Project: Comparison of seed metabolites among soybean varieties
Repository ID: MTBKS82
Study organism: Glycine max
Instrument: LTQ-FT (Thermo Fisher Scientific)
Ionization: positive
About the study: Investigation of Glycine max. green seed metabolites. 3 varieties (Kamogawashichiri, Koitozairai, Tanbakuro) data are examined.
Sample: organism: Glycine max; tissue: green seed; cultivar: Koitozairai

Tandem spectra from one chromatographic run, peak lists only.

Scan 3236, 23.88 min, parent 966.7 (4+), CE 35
895.5|8
904.6|14
916.0|9
917.4|8
919.9|64
920.5|11
921.4|9
929.6|10
934.9|14
936.8|11
938.1|9
941.5|52
942.2|17
950.8|26
951.6|11
1154.2|23
1155.3|11
1177.9|9
1183.1|12
1184.0|14
1185.7|10
1193.7|8
1196.4|9
1200.6|8
1201.8|17
1206.7|33
1207.7|17
1211.9|8
1216.1|100
1217.1|38
1239.5|18
1245.9|13
1249.4|15
1250.4|9
1255.2|39
1256.2|22

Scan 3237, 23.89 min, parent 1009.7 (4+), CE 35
951.3|23
953.4|10
955.3|12
957.5|38
958.4|11
962.3|63
962.9|64
969.4|10
972.0|17
975.9|18
976.5|14
977.1|27
979.8|13
980.7|27
984.3|79
990.9|10
993.6|10
1153.9|12
1154.7|26
1183.1|16
1200.8|11
1201.7|12
1206.7|47
1207.8|19
1210.6|12
1215.4|22
1216.0|90
1216.8|80
1290.0|11
1297.3|20
1302.9|18
1306.2|22
1307.1|18
1307.8|17
1312.0|100
1313.1|29

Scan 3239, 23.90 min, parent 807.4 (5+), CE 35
787.5|10
788.1|7
965.4|6
966.5|6
967.7|7
969.7|6
972.1|31
972.9|12
976.5|60
980.1|10
980.9|10
984.1|86
984.8|100

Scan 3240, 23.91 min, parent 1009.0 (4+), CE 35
930.5|14
951.0|24
955.0|18
957.4|24
958.2|23
962.0|50
962.7|76
963.6|21
966.4|18
971.7|15
973.4|15
976.3|21
977.0|18
981.2|16
984.1|64
984.7|28
1154.1|15
1155.2|19
1206.5|21
1207.3|34
1215.8|82
1216.8|92
1249.8|31
1250.6|14
1256.5|14
1262.5|18
1263.7|16
1295.7|18
1297.0|14
1298.1|15
1302.9|21
1306.4|26
1307.4|15
1311.8|100
1312.8|41
1313.5|17

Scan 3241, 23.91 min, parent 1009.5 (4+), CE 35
937.0|14
951.1|23
955.5|24
957.9|11
959.2|11
960.4|11
962.4|100
964.6|17
969.2|11
972.5|14
975.8|13
976.7|12
977.4|23
979.8|33
984.0|37
984.7|41
1154.1|11
1154.9|18
1182.5|16
1195.6|11
1201.3|15
1202.4|14
1206.7|12
1215.4|22
1216.2|59
1217.1|31
1224.7|11
1240.9|10
1248.9|13
1249.9|17
1295.8|16
1297.2|11
1302.4|17
1307.3|22
1311.6|44
1312.5|63

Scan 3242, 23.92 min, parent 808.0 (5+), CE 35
787.8|8
966.2|6
971.7|10
972.5|16
973.2|5
975.9|12
976.5|23
977.4|6
979.5|6
980.8|10
983.7|15
984.4|100
985.2|14

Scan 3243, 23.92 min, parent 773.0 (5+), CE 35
753.9|8
929.3|4
930.0|15
938.3|7
941.2|9
942.0|100

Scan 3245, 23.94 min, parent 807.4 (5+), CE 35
787.6|8
788.3|8
947.4|10
962.0|5
965.2|6
966.5|12
967.2|5
968.1|4
970.1|5
972.3|66
973.5|10
975.7|7
976.3|65
977.1|18
977.9|5
980.0|6
980.8|12
984.1|100
984.9|99

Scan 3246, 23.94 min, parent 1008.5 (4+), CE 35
933.2|12
944.3|16
950.7|13
955.0|32
955.8|16
957.2|15
957.9|41
962.1|72
962.8|64
972.3|22
973.3|18
976.1|36
977.1|53
980.2|45
984.0|55
984.9|59
990.8|16
1133.3|23
1154.0|20
1182.6|17
1183.4|14
1201.8|27
1206.9|40
1207.8|13
1210.1|15
1212.3|12
1215.7|74
1216.5|100
1217.3|33
1244.1|27
1250.2|28
1262.0|29
1298.2|24
1305.4|23
1311.9|89
1312.8|72

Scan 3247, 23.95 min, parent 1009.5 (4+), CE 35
926.0|17
940.7|14
943.1|16
950.6|19
951.5|17
956.0|21
957.7|41
959.3|15
962.3|83
963.0|54
972.0|15
976.7|38
977.9|22
980.7|30
984.1|94
985.1|14
988.9|13
1154.6|34
1160.9|19
1170.3|13
1182.5|27
1201.0|22
1207.0|46
1210.2|16
1216.0|88
1217.0|64
1250.4|20
1253.6|17
1296.0|14
1296.8|14
1300.6|15
1303.4|26
1305.3|16
1306.5|24
1311.7|100
1312.7|76

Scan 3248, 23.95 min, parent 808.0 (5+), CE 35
787.9|5
947.7|5
971.9|14
972.7|14
976.2|29
977.0|11
980.6|5
984.4|100

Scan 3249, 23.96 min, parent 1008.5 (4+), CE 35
921.9|12
933.8|14
950.8|13
951.9|13
955.3|20
957.5|20
958.5|11
961.6|14
962.5|100
968.6|12
972.9|14
974.2|12
975.7|13
979.9|18
980.9|17
984.2|77
1154.5|22
1155.3|12
1182.7|13
1200.9|12
1201.9|12
1207.0|39
1208.0|18
1215.9|74
1216.7|11
1217.6|14
1244.3|14
1249.7|11
1286.1|12
1296.6|16
1300.9|12
1305.4|13
1306.1|17
1311.6|34
1312.3|25
1313.1|27

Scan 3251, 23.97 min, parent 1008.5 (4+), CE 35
947.2|16
951.8|17
955.6|23
956.4|16
957.7|41
962.4|94
963.3|46
965.6|16
976.9|48
977.6|28
980.1|20
980.9|25
984.2|79
993.4|19
1145.2|15
1153.6|16
1154.9|29
1182.9|26
1200.9|26
1202.7|16
1206.2|35
1207.0|42
1208.0|22
1210.5|20
1216.0|96
1216.8|57
1217.7|27
1240.3|15
1263.0|23
1296.0|38
1297.1|32
1302.4|45
1306.0|24
1307.0|29
1311.6|100
1312.6|81

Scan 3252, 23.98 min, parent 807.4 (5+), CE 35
787.7|10
788.4|4
937.6|5
947.5|8
959.6|5
965.4|4
966.8|7
969.1|5
972.1|29
972.8|18
976.1|32
976.8|35
979.7|5
980.6|7
984.0|72
984.8|100

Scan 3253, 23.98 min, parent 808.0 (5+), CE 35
788.0|9
947.3|4
971.8|9
972.5|14
973.4|4
976.2|25
977.0|14
984.4|100

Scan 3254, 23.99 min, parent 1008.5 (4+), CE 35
935.0|15
947.0|15
950.9|22
955.4|12
957.4|17
962.1|84
962.8|35
971.7|11
976.2|12
977.0|18
979.5|18
980.5|13
984.0|20
984.9|16
1154.2|13
1173.7|17
1183.3|12
1201.3|40
1202.4|11
1205.8|14
1206.7|24
1210.0|12
1210.8|13
1216.0|100
1217.0|32
1249.6|16
1254.6|13
1280.0|13
1295.8|12
1301.2|15
1303.1|21
1305.6|17
1306.7|18
1307.3|11
1311.9|73
1312.6|25

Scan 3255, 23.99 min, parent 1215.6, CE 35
407.5|12
419.4|35
437.2|100
455.0|22
455.6|35
553.4|9
595.3|41
599.2|15
601.5|8
612.7|14
613.6|30
631.0|56
739.2|11
745.1|11
757.0|7
763.1|46
774.5|14
775.2|29
889.0|8
905.9|10
907.1|81
908.5|10
909.2|26
937.2|12
962.3|8
1005.1|11
1005.7|9
1008.9|56
1009.8|16
1010.5|12
1052.9|26
1053.5|24
1068.9|8
1154.1|8
1184.1|12
1188.4|14

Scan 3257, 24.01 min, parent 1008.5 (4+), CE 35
951.3|17
954.4|12
956.9|21
957.9|18
958.5|11
962.4|83
963.2|14
964.5|10
972.0|10
973.3|18
976.2|21
977.1|14
979.8|11
980.7|21
984.0|20
984.9|30
1154.2|33
1160.9|13
1167.5|10
1201.2|13
1202.0|16
1206.5|20
1207.2|28
1216.1|67
1217.2|34
1239.8|11
1250.4|26
1256.9|15
1263.0|11
1295.8|17
1302.3|12
1305.7|20
1306.8|19
1307.7|12
1311.7|100
1312.8|46

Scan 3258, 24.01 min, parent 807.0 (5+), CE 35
787.5|5
788.3|4
947.4|4
971.9|13
972.8|21
976.0|19
976.9|31
980.7|6
983.9|35
984.7|100

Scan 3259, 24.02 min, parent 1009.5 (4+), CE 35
904.1|8
951.0|9
957.3|26
958.1|9
961.7|19
962.5|48
963.2|32
967.7|8
972.9|9
976.0|13
976.8|24
977.6|9
980.5|11
981.1|11
984.1|22
984.8|25
986.5|11
1153.7|10
1154.5|11
1206.5|34
1208.1|9
1216.1|100
1217.1|39
1234.4|11
1249.6|9
1254.9|9
1291.4|8
1295.7|16
1297.5|13
1300.9|9
1302.1|24
1302.9|16
1305.8|15
1311.6|63
1312.4|37
1313.1|18

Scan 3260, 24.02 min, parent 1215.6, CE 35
383.3|9
391.5|10
407.3|7
419.5|43
436.8|12
437.4|65
453.5|7
455.2|37
581.2|18
595.3|40
598.8|10
599.6|10
601.0|20
612.4|6
613.0|30
613.8|9
631.1|36
719.1|7
739.1|19
756.7|17
762.8|21
763.6|14
774.9|33
811.5|7
889.1|10
906.5|21
907.2|37
908.9|45
921.0|14
923.3|11
961.9|12
1004.3|9
1008.9|100
1052.9|24
1069.3|14
1070.7|7

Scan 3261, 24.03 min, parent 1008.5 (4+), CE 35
933.5|16
937.7|23
947.1|24
950.9|24
955.4|36
958.1|46
962.3|83
963.3|18
964.2|16
966.2|16
972.9|22
980.0|28
980.7|41
984.3|100
985.2|24
1112.5|16
1138.5|17
1145.7|18
1154.7|26
1195.9|16
1201.5|34
1206.7|52
1207.4|30
1216.1|90
1216.9|73
1250.0|17
1291.4|19
1295.7|38
1296.8|16
1297.8|16
1301.5|20
1302.7|23
1305.9|26
1307.2|35
1311.6|75
1312.6|50

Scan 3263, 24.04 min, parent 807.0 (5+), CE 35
787.7|9
964.9|4
972.1|25
973.0|11
976.1|35
977.0|19
980.4|7
983.6|20
984.4|100
985.4|11

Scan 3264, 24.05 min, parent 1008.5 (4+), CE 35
926.4|14
930.2|10
937.6|15
947.3|14
950.7|19
955.8|27
957.7|17
959.2|11
962.2|67
962.8|51
973.1|14
976.1|15
977.1|32
979.4|12
980.1|21
984.2|75
1154.5|13
1170.2|12
1200.9|12
1206.5|40
1210.3|12
1211.2|14
1215.6|49
1216.3|100
1217.1|52
1218.1|11
1250.4|18
1263.4|13
1295.4|25
1297.1|11
1302.2|21
1305.9|27
1307.0|21
1311.7|49
1312.3|29
1313.1|21

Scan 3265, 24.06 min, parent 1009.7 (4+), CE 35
937.9|16
950.8|19
955.6|12
957.4|27
958.2|21
962.5|100
971.0|12
972.9|11
973.7|12
976.1|20
977.1|21
980.0|35
980.9|10
984.1|37
985.1|11
1132.2|12
1144.9|17
1153.7|10
1154.5|20
1170.8|11
1200.7|10
1201.4|13
1206.7|35
1207.7|11
1216.0|87
1216.8|64
1217.6|15
1249.7|22
1296.7|14
1297.8|13
1302.6|20
1303.6|12
1306.1|18
1307.0|10
1311.7|61
1312.6|56

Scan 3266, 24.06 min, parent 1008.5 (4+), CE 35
938.1|16
947.1|15
954.7|17
955.4|13
957.7|19
958.7|14
962.5|100
972.4|28
973.7|11
976.2|11
980.7|21
981.5|12
984.1|40
985.2|13
993.4|11
1153.9|11
1183.7|14
1196.0|11
1201.1|17
1206.8|21
1210.0|11
1215.9|62
1216.8|54
1249.4|15
1286.7|15
1292.6|12
1296.3|13
1300.6|14
1302.3|16
1303.2|23
1306.0|16
1306.8|20
1307.8|13
1311.4|21
1312.3|50
1313.3|34

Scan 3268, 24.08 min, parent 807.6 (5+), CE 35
787.7|10
966.5|4
972.3|28
973.2|8
976.1|27
976.8|24
977.8|5
979.7|5
980.5|7
983.8|22
984.6|100

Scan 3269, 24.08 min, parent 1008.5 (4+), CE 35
904.4|16
938.1|22
944.0|14
950.5|17
951.3|23
955.0|16
955.9|18
957.3|21
958.2|24
962.3|59
963.2|23
965.8|17
969.8|14
976.4|34
977.3|37
979.9|21
980.7|24
984.2|62
984.9|28
990.4|21
1145.0|20
1171.1|14
1201.3|40
1206.7|28
1207.6|27
1215.9|99
1216.9|69
1218.6|18
1249.6|33
1263.6|15
1295.8|21
1301.9|21
1305.9|24
1307.8|20
1311.6|100
1312.6|59

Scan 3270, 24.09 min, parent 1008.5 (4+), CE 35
905.8|14
926.3|17
938.4|15
943.7|20
946.4|15
950.7|15
957.2|17
962.1|62
962.9|49
976.0|23
976.9|27
980.3|26
981.1|22
984.1|43
984.7|24
1154.5|28
1161.3|19
1183.3|17
1200.8|19
1205.9|15
1207.1|35
1210.8|19
1216.0|100
1216.8|67
1217.5|26
1234.3|14
1249.5|34
1250.3|15
1262.8|33
1265.6|14
1275.4|19
1279.7|15
1296.5|14
1306.3|23
1311.4|25
1312.2|45

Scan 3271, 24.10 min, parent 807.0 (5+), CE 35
787.7|14
947.2|6
966.3|5
971.9|11
972.5|23
973.5|4
976.0|18
976.8|22
979.6|5
980.7|8
983.6|6
984.4|100

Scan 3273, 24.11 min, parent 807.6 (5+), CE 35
787.6|5
947.7|5
966.1|5
972.2|28
976.2|24
977.0|13
980.3|5
984.2|100
985.0|27

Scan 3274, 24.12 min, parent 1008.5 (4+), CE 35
904.1|15
928.5|11
947.2|22
948.4|12
950.8|12
951.7|20
957.3|13
958.0|19
962.6|92
972.1|14
973.2|13
976.2|35
977.2|16
979.8|25
984.2|43
984.9|21
1154.2|24
1183.6|12
1201.1|23
1206.1|21
1207.2|22
1216.1|100
1216.9|39
1257.5|12
1260.1|14
1263.1|22
1276.3|11
1283.3|13
1287.6|14
1296.0|17
1302.2|16
1303.0|26
1306.6|31
1311.5|44
1312.3|66
1313.1|36

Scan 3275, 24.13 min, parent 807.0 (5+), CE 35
787.8|10
905.1|4
947.2|5
959.3|5
962.6|5
972.1|28
972.9|8
976.1|19
976.9|23
977.6|5
979.6|5
980.5|10
983.9|40
984.5|100

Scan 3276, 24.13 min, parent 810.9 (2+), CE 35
666.1|15
667.1|5
680.1|53
681.1|12
722.7|14
727.9|5
736.7|100
737.6|23
788.2|16
793.2|7
986.2|6
994.5|5
1065.6|10
1164.6|21
1165.6|13
1221.7|9
1222.7|7

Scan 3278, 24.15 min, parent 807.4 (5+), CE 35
787.8|6
947.5|5
966.5|4
972.1|22
973.0|7
976.1|22
976.7|18
977.6|5
980.3|4
981.1|7
983.9|37
984.6|100

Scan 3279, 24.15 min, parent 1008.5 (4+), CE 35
933.9|13
947.7|15
950.9|25
955.6|16
958.7|13
962.4|100
963.2|21
965.1|12
969.4|14
971.6|13
976.5|21
977.4|16
981.0|20
983.9|57
984.7|34
1153.6|24
1154.8|20
1191.8|12
1200.9|26
1201.9|24
1206.9|58
1210.8|23
1215.9|99
1216.7|90
1217.6|27
1219.3|13
1229.9|13
1243.0|13
1249.5|21
1250.6|13
1262.5|18
1300.8|19
1306.0|25
1307.0|16
1311.7|62
1312.6|81

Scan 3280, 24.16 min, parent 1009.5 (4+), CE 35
937.8|12
950.8|14
951.5|16
955.0|9
956.0|15
957.6|19
958.5|16
962.6|100
964.8|9
966.0|11
972.4|12
973.3|14
976.2|29
977.4|31
980.8|11
984.2|44
1154.0|16
1154.8|13
1170.3|9
1201.1|9
1201.7|11
1206.7|27
1207.9|12
1210.7|11
1215.8|62
1216.7|39
1217.6|9
1249.7|8
1250.4|11
1296.7|12
1301.4|11
1305.9|9
1307.1|15
1311.5|28
1312.3|48
1313.1|18

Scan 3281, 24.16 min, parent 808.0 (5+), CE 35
787.7|8
972.2|21
972.9|8
976.3|34
977.3|7
983.7|10
984.5|100

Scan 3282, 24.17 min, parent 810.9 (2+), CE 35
308.2|4
538.3|4
665.8|12
666.6|18
679.8|62
680.5|72
681.6|10
722.4|17
723.1|13
727.6|9
736.4|100
737.1|96
738.1|12
780.3|5
787.9|18
788.7|15
792.9|8
793.6|17
977.9|6
986.1|8
994.5|6
995.6|5
1065.5|19
1066.6|8
1164.6|30
1165.6|24
1166.7|8
1221.6|15
1222.6|10
1223.6|4

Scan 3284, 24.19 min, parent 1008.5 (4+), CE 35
951.2|13
955.0|11
955.8|16
957.0|12
957.9|21
961.8|28
962.7|76
972.0|17
975.9|13
977.1|21
979.6|16
980.6|23
984.3|60
985.2|12
993.0|10
1133.0|10
1144.2|14
1145.0|12
1154.3|21
1182.9|16
1202.9|12
1206.6|24
1215.8|93
1216.7|29
1217.5|11
1239.1|13
1243.9|11
1249.6|12
1262.9|13
1295.7|12
1297.3|19
1305.9|23
1307.2|12
1311.3|15
1312.0|100
1312.7|21
